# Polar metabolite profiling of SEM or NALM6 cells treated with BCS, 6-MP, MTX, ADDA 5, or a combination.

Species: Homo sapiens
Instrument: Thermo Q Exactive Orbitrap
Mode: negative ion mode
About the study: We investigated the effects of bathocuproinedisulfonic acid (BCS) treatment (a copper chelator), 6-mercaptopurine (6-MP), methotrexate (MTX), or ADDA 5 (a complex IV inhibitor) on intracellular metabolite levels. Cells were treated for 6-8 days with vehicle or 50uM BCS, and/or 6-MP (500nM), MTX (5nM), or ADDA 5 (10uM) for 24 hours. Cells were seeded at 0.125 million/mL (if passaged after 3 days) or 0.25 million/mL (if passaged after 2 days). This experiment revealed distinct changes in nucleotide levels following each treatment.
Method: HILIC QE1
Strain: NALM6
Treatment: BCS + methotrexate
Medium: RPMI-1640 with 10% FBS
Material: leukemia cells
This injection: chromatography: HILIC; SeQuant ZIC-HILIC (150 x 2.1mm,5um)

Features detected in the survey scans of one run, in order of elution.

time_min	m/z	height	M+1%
6.79	264.073	3.8e5	-
6.79	458.116	3.8e5	-
6.79	409.099	3.7e5	-
6.79	595.110	3.7e5	-
6.79	248.078	3.7e5	-
6.79	309.985	3.7e5	-
6.79	294.084	3.6e5	-
6.79	377.054	3.5e5	-
6.81	329.073	1.3e6	-
6.82	133.015	5.8e6	-
6.82	163.032	2.4e6	-
6.82	163.019	2.2e6	-
6.82	85.030	1.5e6	-
6.82	299.063	1.4e6	-
6.82	209.031	1.2e6	-
6.82	119.035	8.7e5	-
6.82	83.014	8.6e5	-
6.82	134.989	5.5e5	-
6.82	204.015	5.4e5	-
6.82	162.970	5.4e5	-
6.82	174.953	5.0e5	-
6.85	174.041	2.1e6	-
6.85	202.036	1.3e6	-
6.85	259.057	6.1e5	-
6.85	135.073	5.8e5	-
6.85	335.064	5.7e5	-
6.85	377.035	5.3e5	-
6.85	394.993	4.5e5	-
6.85	164.056	4.4e5	-
6.85	242.177	4.3e5	-
6.85	231.032	3.8e5	-
6.85	170.994	3.5e5	-
6.85	276.041	3.5e5	-
6.93	154.999	3.7e6	-
6.93	181.072	2.5e6	-
6.93	80.965	1.9e6	-
6.93	348.058	1.4e6	-
6.93	118.015	1.0e6	-
6.93	142.981	9.6e5	-
6.93	199.991	8.4e5	-
6.93	82.030	6.5e5	-
6.93	197.977	6.4e5	-
6.93	200.998	6.3e5	-
6.93	152.036	5.6e5	-
6.93	140.035	5.2e5	-
6.93	311.062	4.7e5	-
6.93	212.075	4.6e5	-
6.93	121.030	4.0e5	-
6.93	156.030	3.9e5	-
6.93	170.046	3.7e5	-
6.93	99.020	3.7e5	-
6.94	250.985	3.3e6	-
6.94	320.063	2.5e6	-
6.94	262.057	1.6e6	-
6.94	343.052	5.8e5	-
6.94	340.967	4.3e5	-
6.95	309.047	6.5e6	12
6.95	281.052	1.5e6	-
6.95	252.980	3.8e5	-
6.95	129.039	3.6e5	-
7.06	306.986	6.7e6	13
7.06	313.018	4.8e6	11
7.06	334.047	4.8e6	-
7.06	250.985	4.7e6	14
7.06	317.033	4.2e6	10
7.06	363.038	3.9e6	-
7.06	351.038	3.5e6	10
7.06	320.063	3.3e6	16
7.06	279.053	3.3e6	-
7.06	289.038	2.9e6	-
7.06	145.020	2.8e6	-
7.06	89.025	2.0e6	-
7.06	281.052	1.7e6	-
7.06	331.029	1.7e6	-
7.06	342.979	1.7e6	-
7.06	249.062	1.6e6	-
7.06	277.057	1.5e6	-
7.06	364.992	1.4e6	-
7.06	323.043	1.2e6	25
7.06	261.062	1.1e6	17
7.06	316.036	1.1e6	-
7.06	262.057	1.1e6	-
7.06	316.068	1.0e6	-
7.06	348.058	9.9e5	-
7.06	303.034	9.8e5	26
7.06	255.233	9.7e5	-
7.06	291.975	9.5e5	16
7.06	288.042	9.2e5	-
7.06	350.976	9.1e5	-
7.06	350.042	8.1e5	-
7.06	235.046	7.4e5	-
7.06	684.958	7.3e5	32
7.06	230.067	7.1e5	-
7.06	137.034	6.4e5	-
7.06	466.085	5.9e5	-
7.06	229.959	5.7e5	-
7.06	275.014	5.6e5	23
7.06	275.041	5.6e5	-
7.06	310.998	5.4e5	-
7.06	231.051	5.1e5	-
7.06	275.003	5.1e5	-
7.06	355.052	5.0e5	-
7.06	302.052	5.0e5	-
7.06	328.992	4.8e5	-
7.06	83.025	4.8e5	-
7.06	274.058	4.6e5	-
7.06	259.046	4.6e5	-
7.06	293.176	4.4e5	-
7.06	358.040	4.0e5	6
7.06	403.897	3.9e5	8
7.06	242.177	3.7e5	-
7.06	264.073	3.6e5	-
7.06	232.047	3.6e5	-
7.06	267.009	3.6e5	-
7.06	108.022	3.5e5	-
7.06	276.073	3.4e5	-
7.14	145.007	4.8e6	-
7.14	321.001	4.7e5	-
7.14	98.025	4.3e5	-
7.14	232.047	4.2e5	-
7.17	99.009	6.4e6	-
7.17	306.986	5.6e6	-
7.17	71.014	4.3e6	-
7.17	133.014	2.8e6	-
7.17	175.025	2.3e6	-
7.17	190.036	2.3e6	-
7.17	250.985	2.0e6	-
7.17	130.015	1.6e6	-
7.17	112.988	1.5e6	-
7.17	80.965	1.3e6	-
7.17	259.985	1.2e6	-
7.17	308.099	1.1e6	16
7.17	208.986	1.1e6	-
7.17	110.025	9.9e5	-
7.17	181.072	8.9e5	-
7.17	142.015	8.3e5	-
7.17	140.983	8.2e5	-
7.17	181.992	8.0e5	-
7.17	183.007	6.9e5	-
7.17	110.991	6.1e5	-
7.17	102.020	5.8e5	-
7.17	168.013	5.6e5	-
7.17	185.987	5.0e5	-
7.17	109.041	5.0e5	-
7.17	214.985	4.9e5	-
7.17	139.999	4.9e5	-
7.17	74.025	4.6e5	-
7.17	124.988	4.4e5	-
7.17	72.993	4.0e5	-
7.17	122.991	3.9e5	-
7.17	172.025	3.9e5	-
7.17	134.047	3.8e5	-
7.17	86.025	3.7e5	-
7.17	451.055	3.6e5	-
7.17	297.023	3.6e5	-
7.17	439.149	3.4e5	-
7.19	367.033	3.5e5	-
7.19	123.999	6.6e6	-
7.19	309.047	4.5e6	12
7.19	317.033	4.1e6	-
7.19	299.022	3.6e6	14
7.19	106.996	3.5e6	-
7.19	382.966	3.3e6	-
7.19	158.994	3.0e6	-
7.19	226.997	2.7e6	-
7.19	160.992	2.6e6	-
7.19	333.028	2.1e6	10
7.19	362.042	2.0e6	-
7.19	379.033	1.8e6	16
7.19	222.992	1.8e6	-
7.19	344.032	1.8e6	-
7.19	305.016	1.7e6	17
7.19	202.973	1.6e6	-
7.19	155.993	1.6e6	-
7.19	307.031	1.3e6	-
7.19	228.993	1.1e6	-
7.19	198.986	1.1e6	-
7.19	247.046	1.0e6	-
7.19	315.017	9.2e5	32
7.19	151.994	9.1e5	-
7.19	229.977	9.0e5	-
7.19	298.026	8.8e5	-
7.19	281.052	8.7e5	-
7.19	249.026	8.3e5	-
7.19	146.011	8.1e5	-
7.19	141.020	7.9e5	-
7.19	118.051	7.4e5	-
7.19	355.052	7.4e5	-
7.19	229.959	7.2e5	-
7.19	308.982	7.0e5	-
7.19	231.051	6.9e5	-
7.19	245.031	6.7e5	-
7.19	367.989	6.6e5	-
7.19	350.976	6.5e5	4
7.19	361.023	6.4e5	-
7.19	148.033	6.2e5	-
7.19	349.023	5.7e5	-
7.19	183.013	5.7e5	-
7.19	275.041	5.5e5	-
7.19	248.974	4.7e5	-
